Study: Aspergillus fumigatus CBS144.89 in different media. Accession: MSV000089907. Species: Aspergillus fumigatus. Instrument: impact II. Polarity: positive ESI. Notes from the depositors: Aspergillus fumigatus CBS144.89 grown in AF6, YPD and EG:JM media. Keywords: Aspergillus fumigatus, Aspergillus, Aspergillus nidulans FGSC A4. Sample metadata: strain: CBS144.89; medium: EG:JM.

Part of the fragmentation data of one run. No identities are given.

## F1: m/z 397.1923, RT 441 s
Ion m/z	INTENSITY (%)
141.9530	66
172.1290	18
184.0123	20
195.1175	58
212.0450	18
225.0402	19
228.1927	23
266.1661	21
310.1574	100
311.1625	19
313.1656	47
314.1667	18
315.1601	40
333.1721	28
336.1726	21
394.2184	22
395.2211	96
397.1930	19

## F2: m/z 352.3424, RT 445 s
Ion m/z	INTENSITY (%)
154.1165	19
155.1008	23
162.9785	68
163.9823	25
165.0848	23
172.1280	18
185.1300	18
194.1090	45
206.9670	66
207.9700	31
212.8602	20
227.1954	52
254.1139	100
255.1174	44
265.1590	22
290.1708	34
304.1837	21
350.2294	25

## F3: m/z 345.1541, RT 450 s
Ion m/z	INTENSITY (%)
155.1004	13
172.0816	13
176.9266	8
183.1698	9
198.0620	67
199.0658	10
200.0767	12
216.0722	12
226.0566	14
227.1969	10
232.1046	20
240.2289	100
241.2322	22
244.0676	8
258.0844	44
259.0880	9
261.2188	14
308.2925	15

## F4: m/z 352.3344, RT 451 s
Ion m/z	INTENSITY (%)
127.0875	32
171.1509	21
172.1282	26
194.1108	25
241.2310	42
250.1385	100
251.1413	25
259.2427	27
275.1975	38
277.2132	21
292.2248	29
293.2095	30
309.2962	29
311.3107	99
312.3132	43
329.3215	91
330.3237	24
350.2281	58

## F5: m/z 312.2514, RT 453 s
Ion m/z	INTENSITY (%)
121.0956	65
131.0791	42
133.0954	85
137.0909	33
145.0963	38
147.1120	34
149.1285	49
151.1059	100
155.1021	52
157.9842	37
161.1292	91
165.1218	55
179.1373	39
185.8890	41
187.1439	38
193.1535	37
237.2171	47
292.2252	36

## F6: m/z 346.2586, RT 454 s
Ion m/z	INTENSITY (%)
129.0625	8
137.0914	12
141.0857	8
149.1279	19
151.1057	9
155.1009	29
165.0865	10
176.9253	15
200.1603	26
226.8684	8
227.1962	20
240.2283	100
241.2321	19
247.2038	9
254.2445	11
304.1875	12
308.2925	13
315.0933	9

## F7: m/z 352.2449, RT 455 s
Ion m/z	INTENSITY (%)
185.1669	5
199.1824	5
213.1992	5
227.2148	6
236.1213	11
241.2310	6
259.2433	5
275.1979	8
292.2254	10
309.2955	7
311.3107	99
312.3141	31
313.3105	5
329.3218	100
330.3240	28
331.3246	5
350.2281	15
352.2451	35

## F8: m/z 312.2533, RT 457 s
Ion m/z	INTENSITY (%)
121.0948	11
123.1113	8
145.0956	8
147.1118	17
149.0902	8
151.1064	14
153.1219	9
155.1017	13
161.1274	16
163.1436	8
164.8687	8
165.1220	100
166.1260	17
179.1384	9
231.2065	10
247.2024	14
277.2130	34
295.2238	15

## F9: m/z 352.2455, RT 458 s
Ion m/z	INTENSITY (%)
185.1670	6
213.1998	5
227.2140	6
236.1224	10
241.2309	7
255.2468	5
275.1971	7
292.2247	9
293.2078	6
294.2404	8
309.2957	7
311.3106	100
312.3134	26
313.3123	5
329.3219	98
330.3247	29
350.2290	21
352.2449	17

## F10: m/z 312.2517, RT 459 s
Ion m/z	INTENSITY (%)
119.0798	13
123.1109	12
133.0958	26
145.0949	18
147.1124	18
151.1063	29
153.1216	13
155.1007	20
159.0153	14
163.1057	13
165.1227	100
171.1122	16
179.1382	32
181.1156	18
247.2017	13
275.1989	12
277.2140	39
295.2273	14

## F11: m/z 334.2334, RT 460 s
Ion m/z	INTENSITY (%)
121.1003	53
133.0938	46
145.0947	45
147.1096	59
155.1010	100
166.8961	50
172.8576	65
189.8591	50
197.1261	47
199.1448	45
200.8881	44
220.1257	63
224.8296	45
233.1839	44
249.8263	50
254.8672	63
295.1927	55
334.2325	55

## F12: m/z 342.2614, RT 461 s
Ion m/z	INTENSITY (%)
125.0899	14
135.0746	15
145.0967	15
149.1263	15
153.1219	15
154.1176	24
155.1012	35
161.1261	14
163.0706	15
165.1217	18
170.1115	13
172.1280	21
175.1057	15
175.1432	12
179.1406	19
194.9367	15
197.0449	12
240.2296	100

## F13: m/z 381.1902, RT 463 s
Ion m/z	INTENSITY (%)
123.0762	37
133.0949	33
139.0692	47
145.0954	42
149.0916	54
158.1107	35
159.1113	56
166.0872	33
173.1295	35
187.1451	56
190.1522	35
191.1024	47
194.1101	45
233.1520	46
234.1469	33
295.1907	48
325.2187	42
336.2494	100

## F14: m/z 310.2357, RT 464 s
Ion m/z	INTENSITY (%)
119.0787	32
137.0899	53
145.0946	29
147.1106	40
149.0910	39
159.1111	36
163.1082	40
164.8681	31
165.1227	70
172.1288	34
175.1062	33
181.1175	64
193.1554	40
195.1342	36
217.1905	36
247.2022	50
268.2593	94
275.1984	100

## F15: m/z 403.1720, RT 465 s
Ion m/z	INTENSITY (%)
133.0795	53
146.0530	78
153.9858	51
155.1005	78
159.0746	60
172.1274	94
194.1111	80
197.9111	58
207.1053	60
219.1694	50
223.0370	50
225.0408	100
246.1097	49
248.0444	70
251.0897	64
283.2577	71
293.2089	69
316.2256	57

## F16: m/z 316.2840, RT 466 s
Ion m/z	INTENSITY (%)
119.0789	23
121.0961	33
123.1119	28
131.0794	26
133.0942	26
135.1115	43
147.1116	40
151.1068	40
161.1267	51
175.1425	54
179.1381	100
180.1420	71
195.1327	38
217.1909	46
219.1707	73
220.1751	36
256.2606	58
270.2766	42

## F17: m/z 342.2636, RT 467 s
Ion m/z	INTENSITY (%)
115.0482	17
121.0949	26
133.0957	23
135.0744	19
137.0909	27
152.1021	21
154.1176	16
155.1015	35
156.0977	16
159.1121	17
165.1224	17
172.1266	20
194.9354	17
197.1137	16
199.0010	19
204.9321	17
240.2287	100
261.2185	33

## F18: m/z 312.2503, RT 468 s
Ion m/z	INTENSITY (%)
117.0634	18
125.0908	16
133.0952	31
137.0905	26
145.0957	25
147.1107	33
149.0900	21
151.1064	34
161.1281	28
165.1226	31
179.1381	100
181.1541	21
195.1336	39
247.2026	16
255.2299	17
275.1978	31
277.2126	41
293.2099	18

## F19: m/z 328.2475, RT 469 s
Ion m/z	INTENSITY (%)
121.0954	80
133.0957	53
135.0756	50
135.1104	51
137.0906	49
147.1102	40
149.0892	43
153.1226	45
155.1007	49
161.0904	38
161.1267	42
162.8277	39
165.1235	70
167.1000	47
181.1532	100
275.1984	51
277.2153	72
283.1183	46

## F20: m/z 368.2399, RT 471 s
Ion m/z	INTENSITY (%)
137.1019	39
151.0906	49
153.1214	31
160.9856	45
165.1066	32
191.1023	35
194.1114	100
206.1091	62
220.1268	55
235.1167	43
244.1523	43
248.1226	32
268.2613	80
290.0778	34
293.2088	52
308.2921	88
314.1230	31
324.3260	37

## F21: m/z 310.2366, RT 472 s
Ion m/z	INTENSITY (%)
121.0955	37
133.0954	38
135.1119	32
137.0906	40
145.0961	32
149.0904	50
155.1016	54
163.1063	35
165.1227	67
169.1175	38
179.1378	65
181.1184	41
183.1327	31
193.1546	31
195.1333	45
247.2026	45
248.2044	33
275.1972	100

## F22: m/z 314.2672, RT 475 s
Ion m/z	INTENSITY (%)
121.0964	5
123.0744	4
133.0951	6
135.1112	8
145.0965	4
149.0185	6
155.1016	7
165.1214	6
169.1175	5
179.1383	4
181.1166	6
193.1553	8
195.1339	4
209.1125	17
219.1691	10
255.2293	100
256.2333	12
256.2613	4

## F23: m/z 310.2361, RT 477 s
Ion m/z	INTENSITY (%)
119.0807	38
121.0954	44
133.0955	76
135.1114	46
137.0906	78
141.1204	35
149.0909	37
159.1117	36
165.1230	40
175.1424	39
179.1379	74
193.1541	99
231.2063	36
247.2027	52
249.2173	46
275.1996	45
277.2131	54
293.2087	100

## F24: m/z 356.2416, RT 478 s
Ion m/z	INTENSITY (%)
123.0747	8
135.0745	7
154.1172	7
155.1020	11
172.0822	22
177.0856	8
198.0623	94
199.0653	8
200.0762	10
216.0722	33
226.0574	31
232.1046	31
243.0841	18
244.0683	9
255.2283	17
258.0844	100
259.0866	18
275.1974	11

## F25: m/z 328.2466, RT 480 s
Ion m/z	INTENSITY (%)
121.0962	22
123.0748	16
123.1111	12
125.0907	20
133.0956	14
135.1113	44
147.1106	16
151.1060	20
153.1220	56
161.1264	14
163.1069	31
165.1224	100
166.1257	16
179.1384	21
181.1170	66
193.1554	15
249.2168	19
277.2144	47

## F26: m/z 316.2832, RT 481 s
Ion m/z	INTENSITY (%)
119.0808	30
123.1116	18
131.0800	15
135.1114	16
147.1115	34
149.0907	14
155.1024	22
161.1261	13
163.1069	16
219.1708	30
219.2049	18
245.2236	13
254.2803	12
255.2288	100
256.2310	14
272.2892	12
298.3078	41
299.3127	12

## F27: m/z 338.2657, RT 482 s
Ion m/z	INTENSITY (%)
133.0962	52
135.0731	51
135.1104	63
141.9523	58
145.0951	66
149.0910	74
155.1196	54
157.0288	50
159.1095	52
163.1067	53
165.0879	52
172.0709	60
186.9051	59
200.0663	90
200.1002	48
240.2285	100
280.2633	71
295.1913	65

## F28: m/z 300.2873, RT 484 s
Ion m/z	INTENSITY (%)
113.0524	10
128.8668	12
155.1009	17
166.9407	13
172.8581	24
174.1304	12
176.9243	16
189.8600	22
190.8667	18
194.9345	19
199.8561	21
204.9336	29
212.2360	10
240.2650	100
241.2706	16
256.2612	25
282.2769	17
300.2903	13

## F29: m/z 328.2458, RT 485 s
Ion m/z	INTENSITY (%)
119.0804	12
121.0962	14
131.0793	11
133.0959	20
135.0754	15
147.1106	12
149.0908	14
151.1065	20
165.1223	19
168.1331	11
179.1380	100
180.1413	13
193.1539	14
195.1333	46
247.2020	12
259.2029	11
277.2144	17
284.2931	21

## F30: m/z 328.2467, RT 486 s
Ion m/z	INTENSITY (%)
121.0963	3
131.0798	2
133.0958	3
135.0751	4
149.0909	3
151.1063	3
165.1229	3
179.1381	26
180.1420	3
181.1536	2
193.1537	4
195.1336	7
247.2022	3
270.2769	2
277.2148	3
284.2926	100
285.2957	8
314.3033	5

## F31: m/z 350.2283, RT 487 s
Ion m/z	INTENSITY (%)
135.1092	17
137.0547	20
137.0998	20
153.0884	16
155.1013	28
192.0952	25
194.1873	19
206.1115	27
210.8733	18
227.1971	62
234.1071	100
236.1197	19
248.1214	18
262.1399	27
271.7763	16
276.1612	17
310.2722	18
348.2106	18

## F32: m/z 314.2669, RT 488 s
Ion m/z	INTENSITY (%)
119.0806	23
121.0960	63
123.1111	43
133.0952	42
135.1116	30
141.1222	23
147.1115	50
149.1270	24
155.1015	33
155.1377	33
161.1274	43
163.1425	23
165.1210	23
175.1423	22
245.2221	30
254.2812	63
255.2283	52
298.3085	100

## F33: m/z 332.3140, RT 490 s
Ion m/z	INTENSITY (%)
270.2758	2
284.2921	100
285.2954	19
286.2994	3
314.3025	5
332.3138	14

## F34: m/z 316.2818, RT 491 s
Ion m/z	INTENSITY (%)
121.0962	42
123.1122	31
133.0947	28
135.1104	36
145.0963	19
147.1118	35
155.1017	29
161.1286	18
219.1701	39
243.0880	41
254.2797	31
255.2281	65
256.2330	33
261.2190	22
271.0838	83
272.0893	24
298.3078	100
299.3101	19

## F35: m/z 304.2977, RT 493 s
Ion m/z	INTENSITY (%)
172.8565	2
212.2332	100
213.2365	20
220.1267	3
304.2978	17

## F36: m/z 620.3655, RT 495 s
Ion m/z	INTENSITY (%)
171.1459	23
220.1265	21
227.1233	23
239.0560	24
262.0273	21
287.0756	18
290.2065	66
291.2083	20
292.2250	36
318.2391	24
332.2163	32
334.2355	15
336.2492	100
337.2521	19
350.2301	15
352.2441	21
397.2208	48
415.2322	44

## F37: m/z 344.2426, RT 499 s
Ion m/z	INTENSITY (%)
125.0900	17
131.0794	14
133.0957	25
141.0853	53
149.0904	29
152.1027	20
155.1021	48
156.0971	14
159.1125	25
161.1261	17
163.1435	16
170.1146	20
176.9257	20
177.0846	15
240.2286	100
243.2060	17
247.2030	16
283.2610	19

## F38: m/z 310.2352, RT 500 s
Ion m/z	INTENSITY (%)
121.0973	34
131.0800	24
133.0956	46
135.1094	24
147.1121	28
149.0912	37
149.1270	29
151.1060	57
153.1231	26
159.0151	100
161.1270	26
163.1066	23
179.1382	45
193.1173	64
193.1540	30
247.2027	98
275.1996	28
293.2081	58

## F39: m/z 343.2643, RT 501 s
Ion m/z	INTENSITY (%)
117.0328	22
117.0649	35
135.0764	22
137.0915	23
139.0695	22
149.0902	29
149.1267	22
155.1004	51
161.1274	29
184.0715	25
194.9373	27
202.0810	21
232.1299	100
240.2290	77
241.2306	28
269.1893	21
296.2910	32
325.2531	20

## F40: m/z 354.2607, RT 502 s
Ion m/z	INTENSITY (%)
172.1283	7
194.1108	11
236.1212	9
275.1981	17
277.2135	7
292.2244	33
293.2090	31
294.2117	9
294.2405	10
309.2947	8
310.2356	12
311.3110	94
312.3147	22
329.3220	100
330.3244	23
331.3226	6
352.2443	15
352.3388	34

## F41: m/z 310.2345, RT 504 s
Ion m/z	INTENSITY (%)
121.0950	14
145.0957	15
147.1110	15
149.0178	12
149.0909	16
155.1015	14
159.0153	53
163.1065	43
165.0856	14
165.1221	25
179.1384	15
181.1176	39
193.1168	12
247.2027	100
248.2054	15
275.1987	22
293.2090	14
308.2199	16

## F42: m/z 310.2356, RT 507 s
Ion m/z	INTENSITY (%)
121.0959	13
131.0804	17
133.0949	24
145.0956	18
155.1019	14
159.0152	59
163.1066	50
165.0859	33
165.1226	35
167.0552	18
169.1171	23
179.1019	34
179.1389	13
181.1178	38
247.2021	100
248.2060	24
275.1980	31
291.1922	14

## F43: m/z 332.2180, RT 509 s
Ion m/z	INTENSITY (%)
133.0956	30
147.1111	79
155.1016	100
159.0154	47
159.1107	31
165.1216	47
166.1247	36
168.8646	30
169.1180	54
179.1391	51
180.1420	35
181.1166	41
193.0124	31
195.1334	30
227.1959	31
267.8404	42
277.8346	44
284.2922	52

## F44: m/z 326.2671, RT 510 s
Ion m/z	INTENSITY (%)
119.0798	51
133.0965	38
137.0903	58
139.0695	61
147.1120	55
151.1054	38
156.0962	48
161.1264	47
162.8273	37
165.0865	37
167.0547	100
179.1381	79
189.8600	35
193.1529	43
200.1242	67
215.8848	37
277.2126	50
280.1429	40

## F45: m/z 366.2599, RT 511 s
Ion m/z	INTENSITY (%)
121.0957	16
129.0490	16
130.0587	15
147.1125	17
166.0782	18
169.9966	15
194.1094	30
203.0863	15
206.1118	18
224.1180	17
244.7895	18
261.2194	25
262.7983	15
283.2598	15
318.2399	18
320.2537	100
321.2558	21
324.3237	65

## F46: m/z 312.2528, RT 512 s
Ion m/z	INTENSITY (%)
121.0954	6
131.0801	8
133.0947	5
145.0963	7
147.1111	6
149.0908	19
149.1270	5
159.0155	16
163.1066	5
169.1172	7
179.1390	13
193.1182	5
195.1341	5
247.2026	100
248.2061	19
255.2295	5
275.1971	9
293.2085	6

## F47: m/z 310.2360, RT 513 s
Ion m/z	INTENSITY (%)
121.0957	5
145.0960	6
149.0906	16
150.0944	3
151.0707	3
159.0150	6
159.1122	3
163.1059	6
169.1176	4
179.1383	10
180.1411	3
191.1016	5
193.1536	3
195.1334	4
229.1923	4
247.2025	100
248.2057	23
275.1972	6

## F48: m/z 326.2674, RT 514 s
Ion m/z	INTENSITY (%)
119.0804	44
121.0956	54
131.0797	28
133.0951	100
135.1109	73
137.0899	33
147.1108	71
149.0899	63
149.1278	36
151.1081	28
157.0962	30
161.1263	52
175.1423	39
179.1387	52
181.1177	43
193.1552	37
195.1327	30
215.8859	31

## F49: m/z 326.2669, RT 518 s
Ion m/z	INTENSITY (%)
121.0968	63
123.0743	34
131.0797	34
133.0962	70
135.1111	53
147.1112	59
149.0903	33
149.1272	33
155.1010	35
161.1283	100
175.1437	51
179.1386	93
183.1334	39
193.1534	53
195.1343	48
215.8853	61
245.2217	39
310.3087	39

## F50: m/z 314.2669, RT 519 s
Ion m/z	INTENSITY (%)
123.0750	35
131.0800	30
133.0955	32
147.0748	44
147.1116	48
149.1252	29
151.1073	29
155.1013	30
155.1370	36
159.0148	94
165.1235	34
169.1168	77
183.1331	36
219.1710	35
247.2016	100
248.2059	97
255.2302	55
261.2186	37

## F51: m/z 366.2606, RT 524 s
Ion m/z	INTENSITY (%)
176.1388	3
178.9597	5
180.0966	3
180.9754	4
181.9750	3
182.9556	2
194.1091	3
194.9560	3
196.9712	3
222.1037	3
268.2617	5
308.2894	3
318.2378	3
320.2544	100
321.2571	25
324.3236	8
325.3284	2
366.2607	12

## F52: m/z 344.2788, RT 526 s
Ion m/z	INTENSITY (%)
156.1333	5
165.1588	7
175.1431	6
179.1377	6
179.1744	8
193.1544	4
245.2230	57
246.2263	12
253.2494	12
263.2341	92
264.2376	19
280.2610	100
281.2454	49
282.2488	11
298.2716	38
299.2561	18
300.2592	5
341.2492	4

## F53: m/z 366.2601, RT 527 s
Ion m/z	INTENSITY (%)
178.9588	4
180.9774	2
182.9538	3
194.1111	8
194.9549	3
196.9704	4
206.1103	2
310.3089	4
320.2542	100
321.2578	21
322.2612	3
324.3246	4
366.2605	11

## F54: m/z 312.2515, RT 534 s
Ion m/z	INTENSITY (%)
121.0964	14
123.0754	9
133.0953	10
135.0752	15
135.1113	16
137.0903	11
145.0965	11
147.1113	12
165.1224	21
169.1174	11
179.1387	18
181.1169	12
183.1329	13
231.2057	9
247.2023	100
248.2061	11
275.1978	12
277.2140	14

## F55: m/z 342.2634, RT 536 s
Ion m/z	INTENSITY (%)
121.0953	41
123.1113	33
133.0958	51
137.0897	33
141.1205	28
147.1119	65
155.1011	47
161.1270	30
165.1223	35
175.1434	36
179.1379	29
240.2287	69
245.2239	57
263.2354	46
268.2983	100
283.2628	57
298.3085	30
340.3547	75

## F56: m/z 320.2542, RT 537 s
Ion m/z	INTENSITY (%)
125.0896	24
133.0957	53
135.9217	34
155.1032	28
163.1419	26
169.0151	28
170.0055	27
172.8573	23
173.8643	23
183.1107	38
191.1026	34
193.0083	33
209.1131	65
219.1702	100
220.1746	41
308.2918	23
318.3152	40
320.2537	31

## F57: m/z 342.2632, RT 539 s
Ion m/z	INTENSITY (%)
177.1593	11
233.2231	13
243.2069	23
245.2229	46
261.2186	65
263.2342	59
264.2383	13
277.2134	12
278.2449	12
279.2297	100
280.2323	21
280.2612	95
281.2458	27
281.2627	20
296.2562	28
298.2716	19
299.2558	10
340.3562	17

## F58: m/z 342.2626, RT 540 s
Ion m/z	INTENSITY (%)
119.0804	37
121.0961	62
133.0962	37
135.1112	100
145.0953	40
147.1112	46
149.1273	69
153.1221	38
159.1112	49
163.1428	41
165.1224	39
219.2065	40
240.2293	47
243.2069	42
245.2226	46
261.2190	55
283.2604	64
340.3557	48

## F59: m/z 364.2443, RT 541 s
Ion m/z	INTENSITY (%)
166.9938	5
176.1365	5
177.1593	6
178.9597	5
179.1381	5
180.0962	5
180.9751	7
194.1096	7
196.9711	6
214.9792	5
244.1526	6
318.2390	79
319.2400	18
320.2545	53
321.2583	7
324.3246	100
360.3385	4
364.2447	62

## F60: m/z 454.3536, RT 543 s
Ion m/z	INTENSITY (%)
155.1013	62
155.1373	54
156.0974	91
168.0026	59
169.0135	49
169.9980	59
196.0867	57
197.0462	65
239.0566	64
242.0444	49
245.2229	64
254.0467	50
263.2340	100
277.2126	55
310.1573	51
320.2570	56
327.0437	51
452.4823	63

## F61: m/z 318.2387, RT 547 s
Ion m/z	INTENSITY (%)
121.0944	23
133.0957	18
139.9856	21
145.0948	16
147.0746	22
147.1113	15
150.1302	16
154.9986	17
169.9784	17
173.0026	17
187.1074	18
219.1706	100
225.0399	29
233.8512	25
255.2278	54
270.2386	19
298.2704	20
318.2416	21

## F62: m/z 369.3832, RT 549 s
Ion m/z	INTENSITY (%)
268.2619	5
283.2601	21
284.2634	4
320.2533	6
324.3244	100
325.3275	21
369.3850	3

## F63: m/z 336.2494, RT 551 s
Ion m/z	INTENSITY (%)
179.1370	3
205.8734	2
220.1268	100
221.1301	14
234.1427	4
248.1595	2
278.2462	3
280.2598	2
333.3349	2
336.2506	2

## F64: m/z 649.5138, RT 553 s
Ion m/z	INTENSITY (%)
151.0912	6
165.1077	5
194.1111	4
208.1260	3
220.1267	82
221.1301	9
279.2287	4
296.2554	4
318.2380	41
319.2420	11
332.2180	5
334.2337	15
336.2492	100
337.2527	22
338.2275	4
350.2285	5
351.1830	5
352.2447	7

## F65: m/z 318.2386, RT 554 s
Ion m/z	INTENSITY (%)
119.0785	24
121.0953	22
133.9247	21
135.1109	31
135.9206	20
149.1269	26
155.1017	51
156.9941	19
163.1422	18
169.1162	31
172.1274	25
183.9973	26
184.0228	18
207.1698	25
219.1703	73
255.2279	100
256.2592	21
318.2376	56

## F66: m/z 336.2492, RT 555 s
Ion m/z	INTENSITY (%)
136.0677	3
147.1125	4
150.0836	3
154.1174	5
169.1168	6
194.1103	4
206.1099	3
219.8555	3
220.1268	100
221.1303	12
261.2176	4
277.2625	8
278.2460	17
279.2463	4
295.2717	17
296.2743	5
318.2392	4
336.2511	3

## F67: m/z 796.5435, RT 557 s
Ion m/z	INTENSITY (%)
133.0798	26
165.0861	15
175.0923	6
177.1079	23
191.1019	9
209.1125	8
211.1297	7
221.1337	9
233.1863	36
259.2023	13
275.2351	7
277.2137	100
278.2169	16
303.2291	10
318.2373	28
319.2392	7
321.2415	15
796.5419	8

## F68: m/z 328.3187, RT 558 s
Ion m/z	INTENSITY (%)
121.0962	2
133.0953	2
147.1114	3
155.1015	2
161.1269	2
179.1385	3
184.2009	3
186.2168	24
187.2204	3
215.8854	2
245.2226	4
311.2920	6
312.2953	2
326.3762	100

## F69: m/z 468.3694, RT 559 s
Ion m/z	INTENSITY (%)
123.1111	34
152.1016	53
154.1170	37
155.1021	99
169.9975	34
170.1121	58
172.1268	66
173.0729	52
225.0410	46
245.2215	48
254.0449	31
263.2328	79
279.2287	85
280.2605	30
283.2593	43
296.2554	100
296.9942	43
318.2392	78

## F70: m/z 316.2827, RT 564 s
Ion m/z	INTENSITY (%)
109.0953	2
116.0648	4
121.0968	4
131.0811	2
135.1106	4
141.0851	2
154.9963	3
155.1009	4
169.0121	4
219.1700	4
220.1745	3
243.8917	2
254.2432	7
255.2286	100
256.2322	14
257.2348	2
298.2716	33
299.2752	6

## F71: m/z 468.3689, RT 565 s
Ion m/z	INTENSITY (%)
141.9526	13
154.9973	12
155.1019	24
169.9980	17
170.1122	31
171.1458	19
172.1291	21
227.1958	20
245.2226	24
261.2169	13
263.2332	32
265.2498	16
279.2299	13
280.2598	28
282.2759	100
283.2769	19
318.2397	12
333.1718	11

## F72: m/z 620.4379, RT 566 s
Ion m/z	INTENSITY (%)
233.1849	2
277.2142	5
279.2283	5
296.2559	6
318.2385	100
319.2419	25
320.2482	4
322.2700	15
323.2726	3

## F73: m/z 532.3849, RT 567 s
Ion m/z	INTENSITY (%)
133.0799	22
165.0858	20
177.1073	17
194.1112	21
209.1133	22
220.1272	13
233.1863	64
234.1895	12
242.1711	16
270.2405	35
277.2133	100
278.2177	16
296.2549	11
309.1512	17
318.2394	71
337.1801	15
388.1691	11
403.2342	24

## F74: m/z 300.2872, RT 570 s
Ion m/z	INTENSITY (%)
119.0799	19
121.0960	66
135.1106	100
136.1145	34
149.1274	65
153.1217	40
163.1425	34
167.1373	19
169.1176	76
170.1207	27
172.8572	39
184.1369	23
189.8608	52
212.2324	24
240.2646	62
241.2676	20
247.2384	21
282.2768	30
